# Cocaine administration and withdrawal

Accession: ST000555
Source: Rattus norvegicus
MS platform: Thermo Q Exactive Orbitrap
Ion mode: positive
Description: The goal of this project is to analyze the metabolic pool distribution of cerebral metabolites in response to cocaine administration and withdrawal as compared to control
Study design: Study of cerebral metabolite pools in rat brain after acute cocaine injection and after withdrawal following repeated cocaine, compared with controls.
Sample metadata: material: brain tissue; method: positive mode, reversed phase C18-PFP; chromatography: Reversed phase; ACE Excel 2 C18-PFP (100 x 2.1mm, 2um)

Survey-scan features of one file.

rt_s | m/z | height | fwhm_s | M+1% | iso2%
339 | 305.3 | 7.6e4 | 3 | 35 | -
339 | 537.5 | 5.0e4 | 5 | - | -
339 | 709.2 | 4.9e4 | 3 | - | -
339 | 690.4 | 4.3e4 | 3 | - | -
339 | 680.2 | 3.2e4 | 5 | - | -
339 | 886.0 | 2.9e4 | 5 | - | -
339 | 647.6 | 2.8e4 | 3 | - | -
340 | 992.9 | 3.0e4 | 3 | 78 | -
341 | 337.3 | 1.1e5 | 4 | 38 | -
341 | 970.3 | 7.9e4 | 4 | - | -
341 | 339.3 | 6.5e4 | 3 | 32 | -
341 | 366.4 | 3.6e4 | 4 | - | -
341 | 710.2 | 3.1e4 | 5 | - | -
341 | 335.3 | 3.1e4 | 9 | - | -
341 | 504.6 | 2.9e4 | 5 | - | -
341 | 616.6 | 8.2e4 | 2 | - | -
341 | 969.6 | 4.9e4 | 2 | - | -
341 | 903.6 | 4.2e4 | 4 | - | -
341 | 691.3 | 3.7e4 | 15 | - | -
341 | 618.5 | 3.6e4 | 4 | - | -
341 | 614.2 | 3.5e4 | 3 | - | -
341 | 945.0 | 3.4e4 | 2 | 51 | -
341 | 476.5 | 3.3e4 | 3 | - | -
341 | 944.0 | 3.0e4 | 3 | - | -
342 | 331.3 | 6.6e4 | 2 | - | -
342 | 766.3 | 5.8e4 | 16 | - | -
342 | 298.2 | 5.5e4 | 3 | - | -
342 | 281.2 | 4.6e4 | 3 | - | -
342 | 303.3 | 3.9e4 | 3 | - | -
342 | 586.2 | 3.7e4 | 3 | - | -
342 | 942.7 | 3.5e4 | 2 | - | -
342 | 692.4 | 3.4e4 | 2 | - | -
342 | 389.3 | 3.4e4 | 6 | - | -
342 | 604.2 | 3.0e4 | 5 | - | -
342 | 590.8 | 2.8e4 | 6 | - | -
342 | 915.8 | 2.8e4 | 7 | - | -
342 | 387.3 | 2.7e4 | 4 | - | -
342 | 758.4 | 8.7e4 | 9 | 50 | -
342 | 641.6 | 6.3e4 | 7 | - | -
342 | 548.3 | 4.4e4 | 2 | - | -
